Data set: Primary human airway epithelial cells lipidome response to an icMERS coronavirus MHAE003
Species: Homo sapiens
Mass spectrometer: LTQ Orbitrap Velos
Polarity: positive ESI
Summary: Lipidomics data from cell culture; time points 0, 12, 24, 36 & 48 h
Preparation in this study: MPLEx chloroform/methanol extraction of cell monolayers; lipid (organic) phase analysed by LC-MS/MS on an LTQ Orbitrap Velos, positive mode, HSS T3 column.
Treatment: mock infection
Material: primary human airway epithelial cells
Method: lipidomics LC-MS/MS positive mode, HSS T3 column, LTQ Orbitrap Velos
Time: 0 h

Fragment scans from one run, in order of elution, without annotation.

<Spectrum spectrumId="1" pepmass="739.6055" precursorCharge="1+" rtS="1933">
<peak_mz>459.4003 476.9001 483.3288 599.7023 603.2763 641.7675 646.0772 665.0056 665.7844 676.7096 679.1487 680.7490 681.8279 713.3245 721.7417 722.6871 730.5552 731.1967</peak_mz>
<intensity>0.128 0.166 0.200 0.112 0.185 0.236 0.136 0.134 0.707 0.115 0.373 0.133 0.227 0.142 1.000 0.492 0.137 0.198</intensity>
</Spectrum>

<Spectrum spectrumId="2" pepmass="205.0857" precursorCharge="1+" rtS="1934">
<peak_mz>109.1156 121.1612 122.0084 134.1425 135.1237 143.1518 146.9929 148.1910 149.1427 149.9359 161.1916 163.2068 164.1364 170.0900 177.1891 187.1997 188.2130 194.1855</peak_mz>
<intensity>0.203 0.229 0.056 0.186 0.287 0.142 0.425 0.050 1.000 0.166 0.222 0.458 0.234 0.049 0.217 0.920 0.869 0.060</intensity>
</Spectrum>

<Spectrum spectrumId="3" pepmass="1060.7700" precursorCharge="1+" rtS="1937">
<peak_mz>227.2790 271.2933 359.3403 403.4392 579.4654 1042.7875 1043.9449</peak_mz>
<intensity>1.000 0.085 0.085 0.030 0.023 0.039 0.199</intensity>
</Spectrum>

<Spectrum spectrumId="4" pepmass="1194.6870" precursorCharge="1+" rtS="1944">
<peak_mz>305.3633 641.5969 788.7064 793.1200 824.7393 842.7947 859.7385 860.8900 880.8840 883.0720 910.5374 1018.7469 1066.1550 1107.9153 1109.7085 1119.0358 1157.2147 1176.7488</peak_mz>
<intensity>0.502 0.536 0.519 0.335 0.430 0.445 0.386 0.275 0.274 0.273 1.000 0.891 0.389 0.459 0.412 0.484 0.499 0.414</intensity>
</Spectrum>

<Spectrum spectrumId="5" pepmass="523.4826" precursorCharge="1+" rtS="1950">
<peak_mz>405.4535 435.5091 463.4960 465.0424 465.6662 466.7801 478.5648 487.5929 491.7081 504.4348 505.5334 506.5889</peak_mz>
<intensity>0.025 0.031 0.052 0.024 0.087 0.022 0.022 0.054 0.020 0.021 0.447 1.000</intensity>
</Spectrum>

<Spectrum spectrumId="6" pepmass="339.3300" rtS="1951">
<peak_mz>95.1122 97.1297 109.1424 113.1432 121.1481 123.1308 125.1597 149.1460 177.1724 197.1506 211.2675 213.2372 221.1498 225.2825 279.3291 283.3086 293.3190 297.3424</peak_mz>
<intensity>0.848 0.833 1.000 0.311 0.515 0.937 0.307 0.291 0.469 0.437 0.331 0.352 0.373 0.581 0.559 0.624 0.424 0.293</intensity>
</Spectrum>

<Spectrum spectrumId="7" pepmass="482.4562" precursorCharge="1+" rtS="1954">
<peak_mz>171.1841 255.2494 283.3393 288.3459 339.3574 356.3639 365.3435 369.6609 408.4393 410.7249 423.5013 426.4516 436.6669 440.5208 446.5332 464.3843 465.5532 466.4910</peak_mz>
<intensity>0.044 0.053 0.047 0.079 0.036 0.055 0.035 0.048 0.083 0.052 0.058 0.059 0.083 0.044 0.082 0.707 1.000 0.045</intensity>
</Spectrum>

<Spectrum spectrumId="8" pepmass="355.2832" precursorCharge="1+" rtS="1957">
<peak_mz>113.0548 131.0494 233.2762 243.2004 283.3123 299.3298 336.6702 337.4035 338.2802</peak_mz>
<intensity>0.154 0.410 0.054 1.000 0.022 0.244 0.045 0.218 0.072</intensity>
</Spectrum>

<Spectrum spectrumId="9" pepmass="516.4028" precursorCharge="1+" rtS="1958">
<peak_mz>98.1371 115.8988 123.1153 128.1069 165.1644 195.1399 198.8362 205.1575 209.1537 222.2693 233.1522 251.1640 345.2065 389.3360 404.2026 404.3130 460.2666 460.7101</peak_mz>
<intensity>0.234 0.230 0.377 0.490 0.539 0.289 0.321 0.376 0.323 0.262 0.618 0.897 0.939 0.839 0.551 1.000 0.977 0.281</intensity>
</Spectrum>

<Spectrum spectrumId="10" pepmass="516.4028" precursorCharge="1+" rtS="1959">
<peak_mz>251.2360 345.3565 390.4017 403.7194 404.4920 440.6796 456.5382 457.6743 458.7181 460.5183 470.7104 471.5453 472.5646 474.4091 480.5615 498.4764 499.5588 507.7392</peak_mz>
<intensity>0.034 0.072 0.029 0.031 0.189 0.031 0.102 0.055 0.038 0.280 0.047 1.000 0.030 0.037 0.042 0.441 0.247 0.049</intensity>
</Spectrum>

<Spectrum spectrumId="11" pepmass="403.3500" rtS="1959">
<peak_mz>175.1906 176.1973 177.2038 215.2448 219.2424 247.3034 248.3033 254.2733 258.2731 272.3196 276.3278 366.4396 367.4367 384.4597 385.4341</peak_mz>
<intensity>0.037 0.042 0.023 0.021 0.024 0.024 0.025 0.035 0.039 0.041 0.025 0.558 0.264 1.000 0.405</intensity>
</Spectrum>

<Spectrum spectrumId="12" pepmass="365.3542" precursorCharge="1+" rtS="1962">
<peak_mz>113.1284 123.1358 135.1509 155.1756 157.2018 177.2115 189.2356 247.2423 251.1491 259.2854 263.3144 305.3770 321.7081 348.3135</peak_mz>
<intensity>0.333 1.000 0.236 0.714 0.241 0.470 0.612 0.254 0.226 0.221 0.304 0.621 0.429 0.883</intensity>
</Spectrum>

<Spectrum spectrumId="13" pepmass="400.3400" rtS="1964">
<peak_mz>159.1862 191.2307 201.1767 215.2565 217.2277 239.2721 243.2461 275.3464 365.4210 383.4727 384.4152</peak_mz>
<intensity>0.043 0.022 0.023 0.021 0.035 0.020 0.027 0.058 0.602 1.000 0.041</intensity>
</Spectrum>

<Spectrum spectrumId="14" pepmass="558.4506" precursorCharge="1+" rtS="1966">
<peak_mz>439.2259 459.5385 495.5469 497.4103 498.5449 499.4602 500.5085 502.6035 513.6078 514.6251 515.6270 521.8032 522.5450 523.5447 539.7559 540.6379 541.6313 549.3057</peak_mz>
<intensity>0.054 0.065 0.154 0.076 0.150 0.183 0.157 0.095 0.146 0.057 0.203 0.090 0.081 0.121 0.142 0.547 1.000 0.096</intensity>
</Spectrum>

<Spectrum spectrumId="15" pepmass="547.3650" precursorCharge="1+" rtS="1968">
<peak_mz>95.0857 109.1011 121.1013 123.0805 123.1169 133.0868 137.1331 140.1437 141.1461 221.1520 233.1502 263.1971 276.9774 378.8853 407.3753 434.3922 446.0921 489.4336</peak_mz>
<intensity>0.740 0.821 0.444 0.359 0.754 0.591 0.444 0.870 0.693 1.000 0.611 0.393 0.370 0.336 0.538 0.471 0.355 0.396</intensity>
</Spectrum>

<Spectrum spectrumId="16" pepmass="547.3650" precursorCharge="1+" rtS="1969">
<peak_mz>403.2292 433.5264 462.5635 473.5737 487.4201 488.5833 489.5487 490.4792 491.5034 502.5466 503.5558 505.5015 511.5291 515.6165 516.8801 528.6074 529.5864 530.5490</peak_mz>
<intensity>0.047 0.097 0.047 0.059 0.239 0.055 0.155 0.075 0.104 0.053 0.059 0.049 0.080 0.380 0.049 0.224 1.000 0.376</intensity>
</Spectrum>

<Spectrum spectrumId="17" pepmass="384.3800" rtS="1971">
<peak_mz>97.1009 103.0754 163.1325 323.3316 324.2298 338.3416 340.3564 342.2398 354.3719 366.3458 367.3548 384.3837</peak_mz>
<intensity>0.006 0.122 0.013 0.020 0.024 0.015 0.011 0.025 0.012 0.041 0.006 1.000</intensity>
</Spectrum>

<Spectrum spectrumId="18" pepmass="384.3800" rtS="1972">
<peak_mz>118.1553 153.1142 156.1555 175.1971 227.7726 249.3086 283.2904 302.7064 324.3975 325.3232 328.3569 337.3374 348.6934 355.3126 368.1453</peak_mz>
<intensity>0.048 0.038 0.039 0.416 0.063 0.051 0.080 0.054 1.000 0.199 0.221 0.754 0.177 0.101 0.203</intensity>
</Spectrum>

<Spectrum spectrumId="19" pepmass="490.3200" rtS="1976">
<peak_mz>321.1252 322.1287 377.1880 378.1909 433.2500 434.2538 490.3156</peak_mz>
<intensity>0.062 0.082 0.364 1.000 0.071 0.496 0.104</intensity>
</Spectrum>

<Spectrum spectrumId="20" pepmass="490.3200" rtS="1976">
<peak_mz>377.3764 378.3897 433.4891 434.4347 435.1649 472.7341 473.5646</peak_mz>
<intensity>0.039 0.068 0.232 1.000 0.083 0.038 0.142</intensity>
</Spectrum>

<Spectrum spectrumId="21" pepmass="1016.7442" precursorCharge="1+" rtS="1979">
<peak_mz>227.2587 271.2360 359.3619 403.4042 773.8461 999.9863</peak_mz>
<intensity>1.000 0.067 0.105 0.021 0.022 0.153</intensity>
</Spectrum>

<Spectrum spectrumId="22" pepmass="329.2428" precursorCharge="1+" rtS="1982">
<peak_mz>95.0859 97.1013 98.9843 109.1021 156.1749 195.0363 212.2362 226.8858 253.0995 273.0667 280.2997 281.3026 298.3105 299.3137 311.1624 329.2428</peak_mz>
<intensity>0.005 0.007 0.023 0.005 0.012 0.014 0.011 0.005 0.006 0.007 0.019 0.018 0.159 0.139 0.009 1.000</intensity>
</Spectrum>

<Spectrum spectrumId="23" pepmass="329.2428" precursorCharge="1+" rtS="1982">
<peak_mz>119.1583 123.0813 129.1087 175.2172 207.1930 213.2242 219.2424 251.1455 253.1909 254.1508 269.3312 270.1638 273.1619 274.0383 297.2571 300.0464 311.3549 312.3810</peak_mz>
<intensity>0.056 0.060 0.085 0.128 0.057 0.072 0.086 0.204 0.335 0.085 0.117 0.079 0.362 0.059 0.055 0.210 1.000 0.289</intensity>
</Spectrum>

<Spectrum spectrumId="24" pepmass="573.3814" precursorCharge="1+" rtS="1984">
<peak_mz>417.4439 457.5582 459.6528 473.5122 499.5240 510.5948 511.5763 512.6677 515.5093 516.6113 527.6845 528.6816 531.5370 537.9557 541.5419 554.7898 555.6220 556.6424</peak_mz>
<intensity>0.098 0.150 0.122 0.102 0.096 0.168 0.090 0.090 0.252 0.193 0.173 0.236 0.151 0.122 0.122 0.422 1.000 0.260</intensity>
</Spectrum>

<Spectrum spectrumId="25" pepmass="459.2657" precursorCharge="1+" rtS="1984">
<peak_mz>91.0544 134.0020 137.0459 158.0021 173.0330 175.0285 212.2367 291.0778 347.1408 366.4096 367.4128 403.2034 459.2665</peak_mz>
<intensity>0.022 0.037 0.052 0.028 0.072 0.237 0.035 0.065 0.374 0.117 0.028 1.000 0.102</intensity>
</Spectrum>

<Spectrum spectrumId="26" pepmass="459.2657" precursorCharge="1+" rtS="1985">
<peak_mz>175.0830 401.3535 403.3156 403.9498</peak_mz>
<intensity>0.023 0.020 1.000 0.062</intensity>
</Spectrum>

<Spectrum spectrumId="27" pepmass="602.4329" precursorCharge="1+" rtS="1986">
<peak_mz>341.6721 489.4842 503.7084 504.7317 515.4942 521.6185 539.6156 544.5638 545.5804 546.4902 557.5591 565.5996 566.5295 567.7856 583.7281 584.6025 585.5680 593.3220</peak_mz>
<intensity>0.036 0.073 0.072 0.031 1.000 0.032 0.079 0.113 0.047 0.057 0.096 0.037 0.041 0.064 0.120 0.415 0.243 0.034</intensity>
</Spectrum>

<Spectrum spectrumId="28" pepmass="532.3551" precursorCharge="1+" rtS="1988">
<peak_mz>361.3359 405.3137 406.4974 413.7036 419.3340 469.7012 471.0080 472.5447 473.3226 476.4520 487.4554 489.5764 496.4565 497.6524 500.4501 514.4476 515.5901 524.3752</peak_mz>
<intensity>0.066 0.071 0.137 0.066 0.077 0.123 0.064 0.120 0.107 0.742 0.344 0.074 0.194 0.205 0.069 1.000 0.446 0.126</intensity>
</Spectrum>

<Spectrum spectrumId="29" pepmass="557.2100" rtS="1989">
<peak_mz>183.1859 340.0789 493.4520 498.5217 499.5104 500.5245 501.5689 511.5122 515.6776 521.5591 538.4291 539.6660 540.3356</peak_mz>
<intensity>0.110 0.125 0.025 0.025 0.043 0.028 0.022 0.031 0.020 0.022 0.118 0.472 1.000</intensity>
</Spectrum>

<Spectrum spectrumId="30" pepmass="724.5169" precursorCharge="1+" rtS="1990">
<peak_mz>196.1313 199.2543 210.2508 210.9819 227.2784 364.4304 599.8055 600.7533 625.7450 626.7026 630.7943 665.7170 666.7083 679.7030 681.8566 705.9397 706.7507 707.7197</peak_mz>
<intensity>0.022 0.057 1.000 0.039 0.076 0.022 0.054 0.028 0.133 0.091 0.022 0.028 0.033 0.032 0.033 0.039 0.100 0.040</intensity>
</Spectrum>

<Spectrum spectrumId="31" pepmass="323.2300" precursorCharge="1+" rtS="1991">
<peak_mz>169.0534 170.1883 193.1958 195.1732 196.9621 203.1614 223.2731 228.2686 266.3073 279.0515 281.3470</peak_mz>
<intensity>0.607 0.392 1.000 0.826 0.430 0.723 0.462 0.319 0.626 0.627 0.964</intensity>
</Spectrum>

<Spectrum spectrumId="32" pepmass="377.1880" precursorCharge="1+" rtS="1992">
<peak_mz>123.1507 191.1943 265.1740 293.1949 321.2104 322.1170 335.2628 358.6901 359.4153 360.3242</peak_mz>
<intensity>0.022 0.032 0.060 0.034 1.000 0.036 0.028 0.034 0.238 0.021</intensity>
</Spectrum>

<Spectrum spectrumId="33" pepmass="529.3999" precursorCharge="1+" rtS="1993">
<peak_mz>211.0514 267.1143 361.1568 417.2185 473.2813</peak_mz>
<intensity>0.096 0.189 0.067 0.962 1.000</intensity>
</Spectrum>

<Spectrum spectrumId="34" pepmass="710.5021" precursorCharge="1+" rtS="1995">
<peak_mz>195.0713 196.2111 569.5665 650.7325 651.7131 652.7712 665.8848 674.6644 691.7784 692.6467 693.5177</peak_mz>
<intensity>0.180 1.000 0.078 0.024 0.036 0.080 0.021 0.022 0.050 0.089 0.044</intensity>
</Spectrum>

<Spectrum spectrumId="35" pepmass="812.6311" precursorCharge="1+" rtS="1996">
<peak_mz>184.1669 208.0649 515.5034 528.5269 605.7512 627.7586 671.8158 710.6686 714.8623 725.7885 735.6937 752.6567 753.7194 754.8529 769.7843 778.8527 794.7522 795.8336</peak_mz>
<intensity>0.133 0.412 1.000 0.068 0.496 0.711 0.091 0.104 0.347 0.625 0.062 0.058 0.472 0.116 0.060 0.121 0.492 0.105</intensity>
</Spectrum>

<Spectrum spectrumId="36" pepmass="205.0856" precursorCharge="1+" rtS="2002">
<peak_mz>93.1193 95.0603 120.0616 121.1550 133.0412 135.1302 145.1570 147.0648 149.1891 161.1113 163.1560 163.9714 188.1684</peak_mz>
<intensity>0.030 0.024 0.025 0.187 0.033 0.197 0.099 0.065 0.744 0.079 1.000 0.098 0.156</intensity>
</Spectrum>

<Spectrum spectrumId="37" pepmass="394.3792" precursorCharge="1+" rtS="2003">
<peak_mz>99.1274 139.0576 150.1710 164.0807 298.1640 315.3199 331.3569 341.3695 352.3081 353.3973 358.4424 373.2593 377.4317 378.3399</peak_mz>
<intensity>0.051 0.066 0.039 0.053 0.038 0.069 0.056 0.044 0.243 0.094 0.230 0.038 1.000 0.057</intensity>
</Spectrum>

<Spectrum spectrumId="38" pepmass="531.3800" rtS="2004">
<peak_mz>106.9122 212.0554 243.2647 267.1148 268.1190 301.9099 363.1607 417.2180 418.2209 419.1901 419.2335 460.2294 467.0773 474.2834 475.2915</peak_mz>
<intensity>0.045 0.042 0.034 0.057 0.076 0.051 0.101 0.079 0.288 0.398 0.426 0.033 0.034 0.247 1.000</intensity>
</Spectrum>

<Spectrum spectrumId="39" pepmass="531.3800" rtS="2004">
<peak_mz>419.4113 471.5373 473.5634 474.4690 475.4588 513.5408</peak_mz>
<intensity>0.061 0.024 0.034 0.152 1.000 0.126</intensity>
</Spectrum>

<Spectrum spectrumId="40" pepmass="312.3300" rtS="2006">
<peak_mz>111.1493 112.0453 149.1548 171.9835 182.1439 185.1849 234.2309 241.1602 252.0666 253.3102 257.1862</peak_mz>
<intensity>0.333 0.167 0.149 0.162 0.171 0.161 0.289 0.825 0.792 1.000 0.595</intensity>
</Spectrum>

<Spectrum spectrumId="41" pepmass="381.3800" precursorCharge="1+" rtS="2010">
<peak_mz>225.2471 255.1309 323.3691 326.3603 337.6705 354.8111</peak_mz>
<intensity>0.265 0.269 1.000 0.258 0.801 0.597</intensity>
</Spectrum>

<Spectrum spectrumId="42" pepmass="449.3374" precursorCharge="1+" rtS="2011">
<peak_mz>123.1553 151.1165 235.2185 239.2934 247.3116 303.2623 307.3535 323.3905 359.4179 364.3453 404.4799 405.4989 406.4825 407.4940 419.6833 433.2948 441.0879</peak_mz>
<intensity>1.000 0.469 0.246 0.227 0.316 0.269 0.303 0.466 0.289 0.227 0.489 0.554 0.386 0.694 0.423 0.713 0.240</intensity>
</Spectrum>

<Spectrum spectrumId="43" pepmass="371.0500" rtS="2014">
<peak_mz>95.0856 97.1013 109.1013 111.1169 116.9680 118.9837 123.1169 159.0152 192.8973 195.0360 268.9498 310.9968 329.0073 340.3573 352.3216 353.0436 371.0543</peak_mz>
<intensity>0.045 0.033 0.039 0.020 0.173 0.024 0.020 0.024 0.023 1.000 0.073 0.080 0.073 0.047 0.025 0.037 0.036</intensity>
</Spectrum>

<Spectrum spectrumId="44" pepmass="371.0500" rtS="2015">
<peak_mz>151.0759 161.0109 195.1030 195.9662 203.2135 269.2199 287.2299 295.1786 313.3869 322.6834 329.2310 330.3898 354.4211 355.2899</peak_mz>
<intensity>0.042 0.022 0.299 0.029 0.085 0.039 0.035 0.162 0.064 0.039 1.000 0.034 0.078 0.105</intensity>
</Spectrum>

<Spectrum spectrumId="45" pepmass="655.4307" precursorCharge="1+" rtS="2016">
<peak_mz>226.2425 505.7431 532.0997 592.6337 595.5750 596.9370 597.7370 598.4793 599.6748 609.6557 610.6099 611.5459 614.4792 619.3256 636.9183 637.7285 638.6763 647.0208</peak_mz>
<intensity>0.119 0.109 0.107 0.105 0.225 0.180 0.222 0.090 0.264 0.203 0.346 0.123 0.087 0.141 0.253 1.000 0.688 0.212</intensity>
</Spectrum>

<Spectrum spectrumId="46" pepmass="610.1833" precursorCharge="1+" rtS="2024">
<peak_mz>149.0447 167.0553 221.0839 225.0426 239.0946 266.9987 268.9782 281.0510 285.0094 291.1947 292.1990 299.0614 344.9759 355.0696 359.0271 400.9845 415.0358 418.9953</peak_mz>
<intensity>0.469 0.186 0.493 0.068 0.303 0.040 0.053 0.270 1.000 0.033 0.034 0.501 0.174 0.835 0.030 0.212 0.062 0.188</intensity>
</Spectrum>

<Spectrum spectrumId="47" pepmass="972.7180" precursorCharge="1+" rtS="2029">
<peak_mz>227.2407 228.2426 271.2077 359.3519 954.8085 955.8936</peak_mz>
<intensity>1.000 0.050 0.050 0.066 0.038 0.105</intensity>
</Spectrum>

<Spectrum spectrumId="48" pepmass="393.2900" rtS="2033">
<peak_mz>109.1399 113.1197 123.0424 149.0457 150.0547 151.0852 167.0926 168.1785 169.1560 262.3258 263.2195 279.2804 280.2780 281.2425 309.3512 336.2767 357.4219 376.4513</peak_mz>
<intensity>0.109 0.305 0.100 0.507 0.570 0.390 0.150 0.135 0.075 0.139 0.220 0.208 0.615 1.000 0.073 0.067 0.104 0.197</intensity>
</Spectrum>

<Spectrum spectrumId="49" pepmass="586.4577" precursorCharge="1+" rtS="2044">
<peak_mz>441.9665 474.3918 499.5353 501.3049 505.6859 523.5651 525.8530 526.6626 527.6133 528.5815 529.4711 530.4551 541.8727 542.9491 550.5580 551.5110 568.6418 569.6337</peak_mz>
<intensity>0.096 0.098 0.162 0.092 0.133 0.250 0.097 0.183 0.107 0.236 0.101 0.522 0.195 0.124 0.205 0.162 1.000 0.793</intensity>
</Spectrum>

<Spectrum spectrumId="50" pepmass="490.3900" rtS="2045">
<peak_mz>151.1933 273.1504 305.1524 329.3262 391.4267 427.5261 432.5313 434.3791 445.4119 455.4212 471.5028 473.4724</peak_mz>
<intensity>0.043 0.263 0.021 0.084 0.105 0.024 0.042 0.041 0.033 0.113 0.038 1.000</intensity>
</Spectrum>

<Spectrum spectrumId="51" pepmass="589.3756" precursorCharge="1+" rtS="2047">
<peak_mz>407.4668 445.5067 449.4949 498.4756 513.7244 526.6777 527.7794 529.4929 530.6363 531.6790 544.6495 545.6180 547.4098 553.7825 557.8171 569.1367 571.5466 572.6495</peak_mz>
<intensity>0.065 0.046 0.057 0.047 0.069 0.176 0.066 0.285 0.361 0.360 0.139 0.050 0.056 0.142 0.139 0.060 1.000 0.116</intensity>
</Spectrum>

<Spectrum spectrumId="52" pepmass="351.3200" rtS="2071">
<peak_mz>83.1079 99.1268 111.1002 125.0489 137.1427 141.1136 151.1455 155.1676 169.1961 183.1653 205.2446 211.2615 281.3455 334.3436</peak_mz>
<intensity>0.133 0.120 0.318 0.246 0.802 0.226 0.516 0.347 0.298 0.538 0.252 0.824 1.000 0.359</intensity>
</Spectrum>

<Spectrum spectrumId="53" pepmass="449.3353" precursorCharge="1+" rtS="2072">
<peak_mz>109.0883 123.1380 151.1110 163.1747 165.1953 252.9694 281.3523 327.3858 359.4429 373.3988 376.4575 387.1997 392.3733 393.4710 405.6723 430.7129 432.4707 433.4446</peak_mz>
<intensity>0.282 0.690 0.421 0.322 0.626 0.273 0.349 0.291 0.435 0.604 0.507 0.308 0.304 1.000 0.419 0.854 0.952 0.324</intensity>
</Spectrum>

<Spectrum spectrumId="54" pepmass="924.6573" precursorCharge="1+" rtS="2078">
<peak_mz>227.2778 227.9261 359.4114 487.5237 531.4833 906.8220 907.8685</peak_mz>
<intensity>1.000 0.121 0.027 0.040 0.028 0.032 0.189</intensity>
</Spectrum>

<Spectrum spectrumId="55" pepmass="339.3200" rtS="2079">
<peak_mz>97.1323 113.1199 135.0979 171.2063 185.2285 193.2420 225.2646 283.3507 304.3248</peak_mz>
<intensity>0.442 0.203 0.270 0.232 0.414 0.213 0.508 1.000 0.319</intensity>
</Spectrum>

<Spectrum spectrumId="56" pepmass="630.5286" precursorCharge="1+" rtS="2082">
<peak_mz>363.2725 364.2783 475.3996 476.4040 477.4094 502.4151 518.4050 519.4077 559.4876 616.5126 630.5284</peak_mz>
<intensity>0.021 0.032 0.046 0.128 0.127 0.019 0.232 0.617 0.020 0.026 1.000</intensity>
</Spectrum>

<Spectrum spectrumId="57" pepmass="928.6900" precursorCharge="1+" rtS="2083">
<peak_mz>227.2524 227.9126 271.3034 359.3335 910.7842 911.8824</peak_mz>
<intensity>1.000 0.102 0.045 0.067 0.025 0.093</intensity>
</Spectrum>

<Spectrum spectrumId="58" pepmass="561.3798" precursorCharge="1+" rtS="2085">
<peak_mz>441.4967 447.4546 448.6703 487.7817 498.6765 501.5291 502.5210 503.5886 505.5739 516.5463 517.4348 525.7350 526.6956 529.6439 531.5352 542.6636 543.7294 544.6307</peak_mz>
<intensity>0.141 0.048 0.061 0.046 0.064 0.193 0.053 0.246 0.065 0.294 0.057 0.139 0.055 0.162 0.044 0.227 1.000 0.144</intensity>
</Spectrum>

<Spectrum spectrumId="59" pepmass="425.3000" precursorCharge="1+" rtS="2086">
<peak_mz>123.1672 219.2281 233.2535 271.3347 313.3539 341.3721 349.3281 369.3994 370.2693 379.4564 408.4798</peak_mz>
<intensity>0.026 0.166 0.115 0.027 0.105 0.240 0.024 1.000 0.049 0.033 0.083</intensity>
</Spectrum>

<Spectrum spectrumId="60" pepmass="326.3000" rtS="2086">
<peak_mz>81.1087 88.0555 97.0905 109.0920 111.1508 123.1387 132.0761 137.1289 151.0738 165.1896 268.3136 269.3355 289.3184 309.2839</peak_mz>
<intensity>0.020 0.022 0.107 0.052 0.107 0.079 0.031 0.097 0.076 0.038 1.000 0.024 0.022 0.058</intensity>
</Spectrum>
